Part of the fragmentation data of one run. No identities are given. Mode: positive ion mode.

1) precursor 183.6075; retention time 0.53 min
110.069 100
86.095 82
116.068 26
138.065 15
156.075 15
166.058 10
111.072 6
141.955 4
126.077 4
169.039 4
159.966 4
93.044 3
157.078 3
87.097 3
166.095 3
83.058 3
90.944 2

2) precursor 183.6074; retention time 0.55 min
110.070 100
86.095 63
116.067 14
83.058 10
159.966 10
166.056 10
111.071 9
93.043 8
156.072 8
169.031 7
138.068 6
160.970 4
121.036 4
177.969 3
178.133 3
148.976 3
161.031 3
90.945 3
141.956 2
100.077 2
94.050 2
97.962 2

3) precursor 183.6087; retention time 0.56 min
110.070 100
86.095 76
169.040 35
159.973 22
90.945 15
156.076 14
178.048 11
118.944 9
113.966 8
116.066 7
147.118 5
177.955 5
103.057 5
115.019 5
137.048 4
87.099 4
110.038 4
138.036 4
84.078 4
106.039 4
97.965 4
141.953 4
96.063 4
112.108 4
153.059 4
166.084 4
166.058 3
93.044 3

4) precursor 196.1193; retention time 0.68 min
120.079 100
130.086 24
84.081 22
172.064 22
129.101 17
93.067 15
147.108 14
103.051 14
171.006 13
109.065 11
152.138 9
121.078 9
152.111 9
81.041 8
157.099 8
110.960 8
134.009 8
155.076 7
95.052 7
156.064 7
161.063 7
169.100 7
164.045 7
91.054 6
100.072 6
137.057 6
124.114 6
151.124 5

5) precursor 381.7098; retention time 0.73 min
136.074 100
129.101 24
215.138 20
181.096 14
91.052 9
240.134 9
137.078 9
147.043 8
239.150 7
84.080 7
292.125 7
119.048 7
84.043 7
381.709 5
343.232 5
202.085 5
128.081 4
129.065 4
367.207 3
373.192 3
130.105 3
83.056 3
257.127 3
365.183 3
101.071 3
283.158 3
291.172 2
257.160 2

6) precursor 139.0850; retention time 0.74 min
139.085 100
121.074 36
109.075 18
108.068 4
122.079 3
94.065 2
110.080 1
93.043 1
80.049 1
120.037 1
122.055 1
90.946 1
128.018 1

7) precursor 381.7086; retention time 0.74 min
136.074 100
129.101 25
215.138 20
181.096 19
91.053 11
137.077 10
239.148 9
84.043 9
84.080 8
240.134 7
292.125 7
119.047 7
129.063 7
147.044 6
343.231 5
367.215 5
380.196 4
216.136 3
364.681 3
202.080 3
291.174 3
101.067 3
240.105 3
275.112 3
110.075 3
373.699 3
368.186 3
128.080 3

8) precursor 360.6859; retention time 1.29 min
360.687 100
116.069 81
110.068 54
84.077 43
129.101 38
332.088 34
289.157 32
84.043 32
251.151 27
156.083 24
235.118 20
305.172 16
120.081 15
314.086 14
330.856 13
220.100 13
355.110 12
185.059 12
137.983 12
209.057 12
224.179 12
342.190 11
239.030 11
256.121 11
112.075 11
197.114 11
226.129 11
295.143 11

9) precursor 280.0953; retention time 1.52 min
280.097 100
261.128 19
156.079 14
113.069 12
121.072 11
136.073 11
152.102 9
154.073 8
177.054 8
229.047 8
237.165 8
87.066 7
209.029 7
155.081 7
130.067 7
124.072 7
197.125 7
261.064 7
175.000 7
245.045 7
101.020 6
188.056 6
149.023 6
233.134 6
118.965 6
173.080 6
238.035 6
154.017 6

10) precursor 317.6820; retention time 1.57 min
129.102 100
136.073 55
130.051 36
244.127 29
227.097 28
122.098 27
286.169 21
185.108 21
245.153 20
84.083 19
105.071 16
167.158 16
107.034 14
147.062 14
236.126 13
83.117 12
147.112 12
156.079 12
195.151 12
151.094 12
180.096 12
213.109 11
235.118 11
197.137 11
213.159 11
230.146 11
253.108 11
91.054 10

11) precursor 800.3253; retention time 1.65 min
280.095 100
410.152 40
335.088 34
363.083 24
410.657 20
317.078 18
283.104 11
261.123 9
336.093 8
345.076 6
281.099 6
411.154 5
299.069 4
559.185 3
318.082 3
364.081 3
262.126 3
282.095 2
560.180 2
346.085 2
541.191 2

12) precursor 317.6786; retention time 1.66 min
136.073 100
129.102 63
286.162 58
84.082 45
244.126 42
84.043 31
86.093 28
244.164 25
82.062 20
121.086 20
227.103 20
292.160 18
256.162 17
125.075 17
255.115 15
142.084 15
173.134 15
91.049 14
126.065 14
130.046 14
222.138 14
156.093 13
210.160 13
237.139 13
297.211 13
122.095 12
301.118 12
119.045 11

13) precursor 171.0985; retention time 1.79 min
171.100 100
128.070 8
86.097 8
84.944 7
125.038 7
157.012 6
155.111 4
106.961 4
169.095 3

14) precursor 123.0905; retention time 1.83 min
123.090 100
105.069 67
88.021 7
99.003 6
95.047 5
109.031 5
106.069 5
116.973 4
90.942 4

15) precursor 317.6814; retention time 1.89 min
136.075 100
244.129 59
129.100 48
84.080 48
286.166 46
244.166 29
300.171 25
199.114 20
84.044 19
147.076 19
292.165 18
227.102 17
147.043 15
256.164 13
119.049 12
153.101 11
120.080 10
181.095 9
130.049 9
137.080 8
275.143 8
255.114 8
147.110 8
91.055 8
245.133 7
102.053 7
86.098 6
183.144 6

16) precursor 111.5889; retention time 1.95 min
111.590 100
97.011 26
90.578 12
87.503 10
77.993 7

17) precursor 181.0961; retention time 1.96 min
181.094 100
125.072 30
153.103 12
157.974 11
153.066 11
156.055 10
170.959 9
143.958 8
85.069 7
129.959 7
111.087 7
136.050 6
159.969 6
86.091 6
154.102 6
123.041 5
158.965 5
106.942 5
131.973 5
162.088 5
74.953 4

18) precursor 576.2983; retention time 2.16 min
314.171 100
110.070 48
217.121 43
576.296 39
266.124 37
419.718 37
428.213 29
120.080 27
331.159 27
235.119 25
155.091 24
245.127 23
420.218 18
315.173 15
468.244 15
363.179 15
226.118 12
207.124 10
573.313 10
259.130 9
249.098 9
468.743 9
213.124 9
234.106 9
166.061 8
405.721 8
84.044 8
126.054 8

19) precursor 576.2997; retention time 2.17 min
314.170 100
217.117 36
576.297 35
110.070 34
419.718 31
266.123 31
155.092 30
235.118 25
315.173 18
363.176 17
245.127 16
468.244 15
428.213 15
420.220 13
331.161 12
249.097 11
120.081 11
259.133 9
101.069 9
207.123 8
405.721 7
84.044 7
208.108 7
468.748 7
226.118 6
218.122 6
573.312 6
217.083 5

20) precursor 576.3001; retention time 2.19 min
314.170 100
217.117 41
576.298 36
266.124 35
110.070 34
155.092 31
419.719 28
235.118 23
315.171 17
363.176 16
420.222 15
468.247 12
249.097 12
405.720 9
245.127 9
331.161 9
428.211 9
101.070 9
84.043 8
120.080 8
207.121 8
573.309 7
259.133 7
166.059 6
181.097 6
226.117 6
500.235 5
229.153 5

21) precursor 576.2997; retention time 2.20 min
314.170 100
576.298 40
217.117 37
110.070 36
419.718 28
266.123 27
155.091 24
235.117 21
315.171 16
363.176 15
420.219 15
468.245 13
245.127 11
428.211 11
331.159 9
120.080 9
229.154 8
207.124 8
405.719 8
249.098 8
573.311 8
500.236 7
101.070 7
226.117 6
166.061 6
259.134 5
468.747 5
350.134 5

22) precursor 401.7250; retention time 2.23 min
244.128 100
84.080 54
136.074 45
147.075 40
129.101 33
299.207 27
338.844 19
227.102 15
130.048 14
245.130 13
396.259 12
181.132 11
281.195 10
110.071 10
261.123 9
233.127 8
119.048 8
84.044 7
339.182 7
120.080 6
183.149 6
155.117 6
181.097 6
91.052 5
244.163 5
101.070 5
282.180 5
115.086 5

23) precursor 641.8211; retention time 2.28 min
314.170 100
641.821 55
217.117 30
269.105 29
485.241 23
315.174 19
397.165 16
533.767 15
110.070 12
235.117 12
485.740 10
241.111 8
266.124 8
363.178 8
380.169 8
166.059 8
534.263 7
252.080 6
207.122 5
471.242 4
155.089 4
270.106 4
486.239 4
84.043 4
573.312 3
148.085 3
391.166 3
631.270 3

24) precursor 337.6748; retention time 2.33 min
244.126 100
143.116 67
233.125 20
147.074 17
261.120 15
171.110 15
130.048 12
227.100 11
245.129 9
136.073 7
84.043 6
144.119 5
268.163 4
234.129 3
115.085 2

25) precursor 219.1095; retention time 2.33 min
120.078 100
219.109 43
191.114 11
146.094 9
121.080 9
128.056 7
129.069 5
174.090 4
131.045 4
103.052 4
113.032 4
147.094 3
192.114 2
91.052 2
120.048 2
133.052 2

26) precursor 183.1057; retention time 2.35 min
155.112 100
127.118 37
183.106 24
99.051 9
86.093 8
98.091 6
156.113 4
112.054 3
84.078 2
128.121 2

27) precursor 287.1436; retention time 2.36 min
116.063 100
214.116 64
142.088 33
186.123 19
112.079 17
169.098 16
127.078 12
120.073 12
155.071 7
197.091 7
117.066 6
215.122 5
113.062 4
156.085 4
157.098 4
187.128 3
217.120 3
98.054 2
121.074 2
140.072 2
115.076 2

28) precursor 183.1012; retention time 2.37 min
155.109 100
183.102 35
127.115 33
156.109 17
86.091 10
99.048 7
112.056 5
98.089 4
138.080 3
100.107 3

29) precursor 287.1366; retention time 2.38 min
116.060 100
214.111 68
142.085 31
186.119 21
112.078 17
120.070 14
169.093 12
127.075 9
155.069 8
197.086 7
215.113 6
157.095 6
217.115 5
156.081 4
117.063 4
113.061 3
110.062 3
140.070 2
86.089 2
129.103 2

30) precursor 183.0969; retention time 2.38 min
155.104 100
183.096 41
127.112 32
156.106 14
86.089 8
140.057 5
84.076 5
159.090 4
92.041 3
110.055 3
131.962 3
112.067 3
157.113 3
165.087 3
87.047 3
138.084 3
100.102 2
123.057 2

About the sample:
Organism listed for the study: Escherichia coli
Acquired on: maXis 4G
Study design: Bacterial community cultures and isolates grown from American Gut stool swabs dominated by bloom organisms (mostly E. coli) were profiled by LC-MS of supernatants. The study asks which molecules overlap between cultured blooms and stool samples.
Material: culture supernatant
Extract: solid-phase extraction, methanol eluate
Medium: tryptic soy broth
Data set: AMG Bloom Attack
Repository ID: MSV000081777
